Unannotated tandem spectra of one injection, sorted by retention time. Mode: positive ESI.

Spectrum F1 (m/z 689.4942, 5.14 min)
#mz,Relative intensity
184.0735,23
495.4430,4
517.4234,9
641.4185,13
678.5056,100

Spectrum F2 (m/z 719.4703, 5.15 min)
#mz,Relative intensity
184.0746,25
219.1750,34
496.2821,5
502.5042,4
520.5084,23
660.3839,5
660.4058,3
701.5235,15
702.4483,40
719.4683,100

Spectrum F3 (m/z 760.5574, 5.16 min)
#mz,Relative intensity
184.0729,18
517.4158,4
619.4635,3
641.4172,4
700.4869,54
702.5040,100
760.5637,55

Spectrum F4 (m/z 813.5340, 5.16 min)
#mz,Relative intensity
184.0712,4
597.4868,100
624.5022,7
753.4308,5
754.5485,4
755.5457,29
796.5152,31
813.5419,56

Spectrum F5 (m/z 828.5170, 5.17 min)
#mz,Relative intensity
184.0736,6
549.4842,6
550.4883,8
551.4901,21
577.5186,100
770.5258,5
811.4958,22

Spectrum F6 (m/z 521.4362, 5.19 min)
#mz,Relative intensity
59.0632,36
88.1137,7
210.1840,4
444.3879,3
461.2912,9
504.2889,2
504.3049,3
504.3208,3
504.3696,4
521.4316,100

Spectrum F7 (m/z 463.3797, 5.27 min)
#mz,Relative intensity
177.0919,17
193.0831,5
296.3046,4
319.2317,4
399.3598,9
403.3534,8
417.3754,6
427.3550,16
445.3693,73
463.3792,100

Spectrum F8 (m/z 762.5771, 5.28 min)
#mz,Relative intensity
184.0732,13
704.5223,100
762.5759,27

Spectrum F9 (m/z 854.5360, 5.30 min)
#mz,Relative intensity
575.5033,23
576.5069,32
577.5093,100
603.5340,82
837.5303,33
854.5451,82

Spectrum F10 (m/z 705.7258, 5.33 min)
#mz,Relative intensity
125.0000,3
184.0726,100
185.0761,31
340.3580,43
349.3463,6
366.3736,51
703.2653,4

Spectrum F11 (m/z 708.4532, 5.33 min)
#mz,Relative intensity
88.1135,79
184.0723,100
185.0742,20
186.0769,33
341.3590,16
368.3808,14
523.4703,23
621.3516,68
691.3760,9
691.4924,10

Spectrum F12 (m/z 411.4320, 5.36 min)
#mz,Relative intensity
59.0663,8
88.1185,5
132.1392,7
150.0245,4
327.2775,3
327.2927,5
352.3535,2
353.3166,3
366.3681,7
411.4286,100

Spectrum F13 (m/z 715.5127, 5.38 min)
#mz,Relative intensity
146.9822,2
184.0726,10
521.4525,2
532.4366,5
543.4455,3
656.4304,10
667.4271,6
697.5377,5
704.5194,41
715.5082,100

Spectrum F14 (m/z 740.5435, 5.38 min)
#mz,Relative intensity
88.1146,5
184.0732,2
313.2743,29
524.4783,15
549.4824,2
551.4943,8
704.5147,4
723.5134,11
726.5029,8
740.5400,100

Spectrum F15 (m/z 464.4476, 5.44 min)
#mz,Relative intensity
163.1120,3
165.0912,14
429.3738,100
447.3828,22
464.4488,8

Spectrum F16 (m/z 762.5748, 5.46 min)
#mz,Relative intensity
184.0732,17
704.5226,100
762.5750,36

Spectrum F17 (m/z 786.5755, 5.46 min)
#mz,Relative intensity
184.0721,25
601.5170,80
645.4888,23
728.5213,100

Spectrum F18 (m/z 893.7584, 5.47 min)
#mz,Relative intensity
429.3675,50
616.5256,19
753.5062,16
754.5254,20
776.5291,23
805.5569,10
806.5570,100
835.5640,9
876.4628,23
876.5331,14

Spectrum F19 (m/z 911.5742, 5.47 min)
#mz,Relative intensity
651.5322,100
726.5558,17
752.5191,7
753.5181,9
754.5347,4
780.5692,5
807.4381,4
853.6171,4
894.5494,16

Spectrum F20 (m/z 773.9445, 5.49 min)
#mz,Relative intensity
264.2644,23
274.0917,83
292.1029,54
366.1380,49
548.5382,70
628.3900,31
657.2361,39
715.5606,25
728.5950,19
773.9515,100

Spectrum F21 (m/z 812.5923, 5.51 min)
#mz,Relative intensity
184.0725,11
627.5258,3
754.5376,100
812.5890,37

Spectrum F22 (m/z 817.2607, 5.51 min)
#mz,Relative intensity
184.0726,11
219.1739,17
339.2892,28
340.2924,20
363.2880,18
364.2922,23
601.5116,10
730.5355,100
800.5499,42
817.2572,23

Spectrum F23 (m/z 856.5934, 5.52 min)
#mz,Relative intensity
184.0732,7
359.2553,3
558.2916,3
608.5121,3
754.5290,2
755.5389,5
798.5660,16
807.5463,3
838.6258,2
856.5828,100

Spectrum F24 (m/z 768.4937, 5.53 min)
#mz,Relative intensity
184.0722,100
313.2726,31
314.2790,31
315.2805,20
339.2892,27
340.2919,32
341.2939,17
550.4882,15
709.4177,68
751.5375,52

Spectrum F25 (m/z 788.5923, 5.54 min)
#mz,Relative intensity
184.0732,14
730.5374,100
788.5922,23

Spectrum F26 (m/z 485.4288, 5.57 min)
#mz,Relative intensity
59.0653,55
286.2562,3
384.3427,17
427.3543,4
427.3777,11
468.4478,11
485.4306,100

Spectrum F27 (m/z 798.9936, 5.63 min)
#mz,Relative intensity
184.0732,24
269.2275,4
496.3554,10
528.3147,8
583.5040,11
599.5027,100
613.5141,14
796.0154,3

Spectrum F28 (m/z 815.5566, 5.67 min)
#mz,Relative intensity
184.0732,7
313.2744,5
599.5039,100
756.5545,5
757.5578,67
798.5297,20
815.5625,48

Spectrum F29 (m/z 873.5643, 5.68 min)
#mz,Relative intensity
327.2905,7
613.5178,100
756.5513,15
813.4996,18
856.5616,4

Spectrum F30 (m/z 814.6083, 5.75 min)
#mz,Relative intensity
184.0729,11
756.5521,100
814.6039,25

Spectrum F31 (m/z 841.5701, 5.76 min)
#mz,Relative intensity
339.2885,4
625.5186,100
783.5665,7
824.5397,19
841.5695,23

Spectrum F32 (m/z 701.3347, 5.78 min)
#mz,Relative intensity
184.0748,33
532.3963,20
550.3970,15
560.4783,100
684.4503,39
684.4835,22

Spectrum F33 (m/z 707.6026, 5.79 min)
#mz,Relative intensity
125.0005,7
184.0731,100
185.0760,50
705.2738,9

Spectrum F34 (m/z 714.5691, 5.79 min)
#mz,Relative intensity
184.0730,15
573.4883,100
666.4823,5
703.5766,18
706.5414,6

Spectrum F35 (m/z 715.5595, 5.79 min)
#mz,Relative intensity
184.0731,33
185.0766,3
573.4907,6
574.4929,100
703.5782,8
704.5754,8
706.5380,82
707.5413,77

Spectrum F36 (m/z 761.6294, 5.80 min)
#mz,Relative intensity
184.0733,23
576.5054,4
703.5736,100

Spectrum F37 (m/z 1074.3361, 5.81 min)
#mz,Relative intensity
184.0699,13
706.5146,5
706.5442,56
728.4924,18
728.5369,31
730.5250,15
736.5621,4
1074.3348,100

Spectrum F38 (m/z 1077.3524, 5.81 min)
#mz,Relative intensity
184.0735,7
706.5361,100
707.5389,94
708.5421,27
724.0289,3
724.5325,3
1060.3149,3

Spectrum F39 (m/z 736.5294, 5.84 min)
#mz,Relative intensity
184.0728,9
551.5023,43
553.4833,2
557.5324,2
595.4794,5
595.5345,3
706.5389,7
719.5885,2
728.5195,12
736.5399,100

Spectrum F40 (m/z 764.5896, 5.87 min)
#mz,Relative intensity
184.0734,14
579.5269,5
623.5032,15
706.5359,100

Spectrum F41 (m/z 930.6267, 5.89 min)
#mz,Relative intensity
651.5334,3
652.5389,4
653.5482,100
913.5729,16

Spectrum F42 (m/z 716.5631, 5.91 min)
#mz,Relative intensity
184.0736,18
264.2686,9
506.4910,3
518.4922,15
520.5090,2
536.5046,19
554.5094,2
575.4948,5
698.5573,52
716.5599,100

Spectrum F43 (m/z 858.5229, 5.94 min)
#mz,Relative intensity
184.0739,22
361.2745,13
362.2765,11
388.2976,7
427.2551,9
573.3080,14
610.5240,9
707.3834,14
809.5531,21
858.5293,100

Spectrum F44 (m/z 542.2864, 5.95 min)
#mz,Relative intensity
102.0547,88
225.0034,8
507.3321,5
542.2879,100

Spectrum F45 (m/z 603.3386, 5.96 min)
#mz,Relative intensity
387.2887,100
568.2983,3
586.3146,20
603.3420,7

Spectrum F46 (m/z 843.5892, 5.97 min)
#mz,Relative intensity
627.5342,100
826.5591,19
843.5798,35

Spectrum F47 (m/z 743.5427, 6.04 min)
#mz,Relative intensity
184.0735,22
571.4695,9
602.5125,7
695.4604,13
732.5537,100
733.5560,4
743.5512,76

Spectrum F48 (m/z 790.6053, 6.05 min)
#mz,Relative intensity
184.0734,14
605.5413,12
649.5195,16
732.5529,100

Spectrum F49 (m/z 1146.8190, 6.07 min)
#mz,Relative intensity
184.0737,9
721.5623,9
732.5540,88
733.5275,9
733.5659,21
754.5363,44
755.5361,31
806.5630,19
828.5526,28
1146.8098,100

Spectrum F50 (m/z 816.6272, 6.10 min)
#mz,Relative intensity
184.0736,13
627.5350,7
733.5576,4
758.5702,100

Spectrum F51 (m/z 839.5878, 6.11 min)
#mz,Relative intensity
653.5496,12
654.5529,100

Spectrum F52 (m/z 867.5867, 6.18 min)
#mz,Relative intensity
184.0727,10
590.5586,4
651.5337,58
808.5833,8
809.5868,100
850.5605,13

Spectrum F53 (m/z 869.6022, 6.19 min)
#mz,Relative intensity
653.5483,100
782.5643,17
811.5927,8
852.5707,19
869.6006,22

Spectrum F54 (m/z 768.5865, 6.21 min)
#mz,Relative intensity
184.0728,36
585.4897,4
625.5148,11
626.5184,12
627.5248,100
709.4746,8
758.5654,4
759.5738,9
760.5758,9
761.5807,4

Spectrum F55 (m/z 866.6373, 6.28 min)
#mz,Relative intensity
184.0730,9
589.5552,5
606.5530,7
680.5676,4
681.5714,23
808.5843,100

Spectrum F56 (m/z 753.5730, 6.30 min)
#mz,Relative intensity
537.5242,100
736.5475,41
753.5755,11

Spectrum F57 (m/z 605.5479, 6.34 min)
#mz,Relative intensity
265.2526,1
389.3053,29
427.2488,1
428.2541,3
570.3210,3
588.3318,11
605.5513,100

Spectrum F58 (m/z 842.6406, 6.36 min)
#mz,Relative intensity
184.0733,11
655.5648,5
656.5696,7
657.5728,37
784.5844,100

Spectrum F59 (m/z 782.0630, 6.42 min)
#mz,Relative intensity
184.0730,100
625.5144,86
731.6116,74
734.5602,49
734.5900,26
735.5954,35
736.5783,50
753.5687,22
753.5992,43
756.5616,21

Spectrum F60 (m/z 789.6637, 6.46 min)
#mz,Relative intensity
184.0733,23
589.5539,3
590.5561,7
603.5329,6
604.5365,51
605.5564,13
731.6050,100
733.5559,10
734.5654,9

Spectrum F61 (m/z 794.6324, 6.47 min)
#mz,Relative intensity
184.0734,4
605.5504,100
653.5428,23
736.5767,9
777.5660,10

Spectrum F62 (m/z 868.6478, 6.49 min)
#mz,Relative intensity
184.0728,10
682.5858,4
683.5872,25
810.5999,100

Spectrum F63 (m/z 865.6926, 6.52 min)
#mz,Relative intensity
184.0740,9
679.5670,7
680.5688,100
734.5694,53
783.5719,8
809.5938,3
865.6959,52

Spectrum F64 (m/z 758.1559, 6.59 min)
#mz,Relative intensity
125.0058,6
184.0722,100
281.0563,5
734.5652,4

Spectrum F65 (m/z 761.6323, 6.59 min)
#mz,Relative intensity
86.0978,5
124.9998,11
184.0719,100
184.8566,7
184.9603,4
185.0743,67
496.3387,3
497.3427,5
759.1502,24

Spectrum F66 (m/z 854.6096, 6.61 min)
#mz,Relative intensity
638.5632,4
655.5646,100
669.5822,10
837.5801,6
854.6024,72

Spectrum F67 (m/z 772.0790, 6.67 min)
#mz,Relative intensity
184.0744,67
599.5063,16
600.5029,10
630.5505,17
631.5020,10
723.4896,12
724.4907,11
729.4881,30
760.5907,100
761.5869,89

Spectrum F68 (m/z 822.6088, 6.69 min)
#mz,Relative intensity
184.0728,17
605.5511,14
606.5534,100
786.6017,4
805.5752,19
808.5904,4

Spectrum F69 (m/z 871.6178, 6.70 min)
#mz,Relative intensity
184.0739,5
289.2517,8
655.5665,100
787.5938,4
788.6060,23
813.6059,5
854.5844,19

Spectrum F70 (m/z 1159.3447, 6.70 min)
#mz,Relative intensity
760.5703,37
760.5920,53
761.5933,25
770.5766,17
782.5579,41
786.5977,100
787.5818,18
808.5755,63
809.6026,14
1159.3552,38

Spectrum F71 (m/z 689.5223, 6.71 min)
#mz,Relative intensity
299.2569,27
299.2694,28
300.2612,27
311.2562,51
312.2619,68
378.2795,47
379.2810,39
390.2736,56
391.2787,17
548.5210,100

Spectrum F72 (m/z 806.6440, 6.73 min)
#mz,Relative intensity
184.0732,33
577.5249,3
578.5228,15
621.5677,6
627.5369,4
665.5516,37
719.5432,14
748.5851,100

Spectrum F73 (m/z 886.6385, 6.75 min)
#mz,Relative intensity
184.0731,10
609.5532,1
656.5674,2
670.5879,2
771.5850,1
786.5995,11
787.6052,4
842.5674,1
869.5992,1
886.6298,100

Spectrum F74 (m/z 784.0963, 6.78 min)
#mz,Relative intensity
184.0737,100
222.0174,9
577.5156,7
724.4912,7
762.5150,9
762.5658,6
774.5877,19
774.6240,6
775.6193,7
781.5876,6

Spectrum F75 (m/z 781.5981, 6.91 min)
#mz,Relative intensity
184.0724,4
565.5549,100
601.5725,6
603.5375,5
640.5388,16
722.6008,4
723.6016,22
763.6311,11
764.5814,42

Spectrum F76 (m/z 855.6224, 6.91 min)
#mz,Relative intensity
102.0557,14
184.0723,9
352.3214,16
389.3084,11
570.3182,37
627.5331,89
639.5720,82
768.5521,100
797.6250,87
838.5911,94

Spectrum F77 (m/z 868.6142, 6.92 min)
#mz,Relative intensity
683.5963,100
808.5120,6
810.6003,12
868.6049,91

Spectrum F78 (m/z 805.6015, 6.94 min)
#mz,Relative intensity
184.0726,11
520.3032,4
589.5536,9
746.6020,8
747.6074,100
788.5777,11

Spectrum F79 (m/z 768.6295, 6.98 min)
#mz,Relative intensity
341.3043,12
627.5323,100
709.5125,9

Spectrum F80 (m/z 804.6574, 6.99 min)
#mz,Relative intensity
184.0728,12
746.6047,100
804.6547,18

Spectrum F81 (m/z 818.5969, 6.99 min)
#mz,Relative intensity
184.0724,7
633.5807,64
759.5292,3
760.5838,12
818.5986,100

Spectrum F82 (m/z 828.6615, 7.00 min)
#mz,Relative intensity
184.0725,11
770.6044,100

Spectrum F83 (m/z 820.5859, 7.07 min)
#mz,Relative intensity
184.0728,24
679.5659,13
762.5988,100

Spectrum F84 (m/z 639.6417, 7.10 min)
#mz,Relative intensity
88.1121,31
264.2671,9
509.1950,3
516.5140,3
534.5215,26
538.5330,4
552.5329,12
566.2563,5
622.3187,13
639.6403,100

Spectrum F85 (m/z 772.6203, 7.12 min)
#mz,Relative intensity
184.0719,31
629.5504,10
630.5543,16
631.5565,100

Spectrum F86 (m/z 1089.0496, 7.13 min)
#mz,Relative intensity
281.2951,6
534.5236,29
537.3945,4
537.5360,100
552.5305,11
790.6068,3
1089.0604,44

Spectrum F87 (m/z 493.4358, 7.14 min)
#mz,Relative intensity
165.0895,3
166.0927,4
207.1007,9
208.1041,19
209.1063,18
210.1088,8
434.3975,3
475.4012,3
476.4084,100
493.4345,36

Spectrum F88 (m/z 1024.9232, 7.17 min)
#mz,Relative intensity
264.2616,15
534.5248,100
552.5349,88
788.6205,19
838.6235,26
864.6559,16
1024.9330,10

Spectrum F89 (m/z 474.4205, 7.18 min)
#mz,Relative intensity
137.0941,4
147.0825,4
149.0936,5
150.0971,4
165.0901,40
166.0931,16
207.1008,100
208.1046,63
432.3893,20
472.8644,5

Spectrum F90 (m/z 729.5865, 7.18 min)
#mz,Relative intensity
339.2896,98
340.2935,100
364.2598,17
365.3039,22
366.3091,38
390.2773,57
391.2806,53
463.3024,8
588.5442,85
711.5517,10

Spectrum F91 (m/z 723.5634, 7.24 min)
#mz,Relative intensity
580.5352,26
581.5391,18
582.5430,100
723.5623,99

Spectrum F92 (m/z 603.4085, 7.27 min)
#mz,Relative intensity
88.1136,100
89.1169,16
165.0948,15
187.0994,12
263.2343,5
279.1191,15
370.3634,22
387.2785,40
568.2892,28
586.4305,7

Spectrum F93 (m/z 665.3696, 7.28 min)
#mz,Relative intensity
159.0805,4
215.1414,8
271.2035,4
361.0972,6
511.2001,11
550.4911,4
567.2629,79
605.3141,5
623.3248,100
665.3712,81

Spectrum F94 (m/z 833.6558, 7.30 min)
#mz,Relative intensity
102.0558,7
494.2885,7
548.3350,10
576.3666,4
605.5490,77
617.5868,44
648.6018,4
746.5690,60
816.6111,46
833.6588,100

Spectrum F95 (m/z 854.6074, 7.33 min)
#mz,Relative intensity
184.0725,19
219.1745,14
385.2741,19
470.3407,14
572.3725,9
655.5660,43
713.5903,9
767.5670,5
796.6127,100
822.6368,4

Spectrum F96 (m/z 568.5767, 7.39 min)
#mz,Relative intensity
253.2713,3
264.2679,22
265.2711,35
266.2744,16
283.2807,5
532.5322,12
550.5457,100

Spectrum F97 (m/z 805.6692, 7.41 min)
#mz,Relative intensity
184.0734,11
392.2924,52
393.2950,43
413.3052,80
414.3093,100
536.3152,7
537.3159,11
664.5750,67
747.6093,51
787.5855,9

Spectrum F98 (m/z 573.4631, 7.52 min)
#mz,Relative intensity
59.0626,13
285.2481,10
286.2459,8
299.2591,11
300.2616,16
313.2748,19
314.2783,20
538.4902,100
556.4882,7
573.4675,74

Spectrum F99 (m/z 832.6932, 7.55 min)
#mz,Relative intensity
184.0726,11
774.6359,100
832.6863,28

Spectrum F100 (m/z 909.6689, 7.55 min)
#mz,Relative intensity
102.0565,17
693.6091,51
693.6337,20
822.6013,16
822.6562,15
850.6552,20
851.6437,13
851.6763,100
892.6091,17
892.6467,61

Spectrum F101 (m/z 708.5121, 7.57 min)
#mz,Relative intensity
495.2662,8
551.3246,13
565.5500,3
566.5605,6
567.5598,31
607.3892,19
663.4489,48
708.5106,100

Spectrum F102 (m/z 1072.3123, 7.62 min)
#mz,Relative intensity
281.0511,2
341.0177,3
355.0710,13
371.1035,10
429.0888,8
445.1222,8
503.1079,5
519.1399,2
1037.2690,7
1072.3025,100

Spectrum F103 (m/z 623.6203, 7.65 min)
#mz,Relative intensity
59.0644,22
282.2790,1
310.3098,1
327.3364,1
565.5640,11
621.6224,1
623.6165,100

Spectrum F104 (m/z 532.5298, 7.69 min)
#mz,Relative intensity
89.0614,3
143.0148,22
151.0956,27
329.2126,36
333.3007,4
347.2197,4
515.4117,100
532.5276,74

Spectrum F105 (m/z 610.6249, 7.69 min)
#mz,Relative intensity
282.2788,11
310.3123,13
311.2562,13
313.2734,14
327.3407,8
337.2771,7
339.2883,26
565.5657,100
575.5016,69
593.5159,9

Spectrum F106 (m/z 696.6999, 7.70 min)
#mz,Relative intensity
132.1373,100
579.5317,16
580.5273,5
581.5383,68
620.5883,5
678.6520,9
679.4648,5

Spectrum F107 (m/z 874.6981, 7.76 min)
#mz,Relative intensity
184.0724,10
816.6465,100

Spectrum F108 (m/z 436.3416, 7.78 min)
#mz,Relative intensity
149.0245,55
167.0340,9
275.1677,11
279.1549,6
293.1741,9
383.3384,6
391.2858,70
401.2350,5
419.3223,30
436.3381,100

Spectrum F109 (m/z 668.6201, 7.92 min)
#mz,Relative intensity
74.0985,33
100.1129,8
265.2635,15
266.2875,8
293.2241,9
295.2478,7
385.2738,100
577.5704,37
595.5930,19
651.5352,44

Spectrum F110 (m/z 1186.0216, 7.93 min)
#mz,Relative intensity
591.4966,31
616.5637,13
617.5089,100
1168.7747,4
1186.0254,54

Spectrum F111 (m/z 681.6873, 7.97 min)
#mz,Relative intensity
59.0638,6
88.1132,18
496.2660,7
551.3238,5
552.3246,10
576.5674,17
594.5708,5
608.3914,18
664.4561,100
681.6807,94

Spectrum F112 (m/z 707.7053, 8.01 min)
#mz,Relative intensity
59.0626,13
88.1134,100
184.0715,32
262.2517,15
264.2685,8
602.5799,85
620.5771,11
620.5946,18
630.6317,8
647.6005,13

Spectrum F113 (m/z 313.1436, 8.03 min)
#mz,Relative intensity
91.0549,78
149.0220,100
170.0785,6
205.0872,36
278.1743,7
278.2225,6
295.2303,8
296.2292,11
296.2381,5
313.1452,72

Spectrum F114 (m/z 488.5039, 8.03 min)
#mz,Relative intensity
89.0616,11
107.0707,40
275.2536,12
277.2191,8
289.2773,26
303.2898,7
359.2005,7
471.3229,15
471.4693,10
488.5002,100

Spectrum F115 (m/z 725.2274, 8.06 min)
#mz,Relative intensity
59.0635,26
335.1198,22
335.1391,6
643.4982,4
643.5186,8
643.5312,17
643.5734,8
667.2467,8
725.2241,100

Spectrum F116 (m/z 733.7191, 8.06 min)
#mz,Relative intensity
88.1133,27
313.2743,14
314.2767,10
342.3063,6
420.3232,7
421.3280,9
592.5740,14
628.5991,27
646.6122,12
733.7167,100

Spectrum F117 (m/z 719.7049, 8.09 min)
#mz,Relative intensity
74.0976,7
262.2564,13
578.5209,20
602.5911,33
604.5297,29
628.6001,48
646.6187,18
668.6054,12
702.5255,8
719.6980,100

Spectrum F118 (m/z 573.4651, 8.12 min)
#mz,Relative intensity
59.0624,28
556.4308,5
573.4625,100

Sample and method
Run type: pooled QC
Data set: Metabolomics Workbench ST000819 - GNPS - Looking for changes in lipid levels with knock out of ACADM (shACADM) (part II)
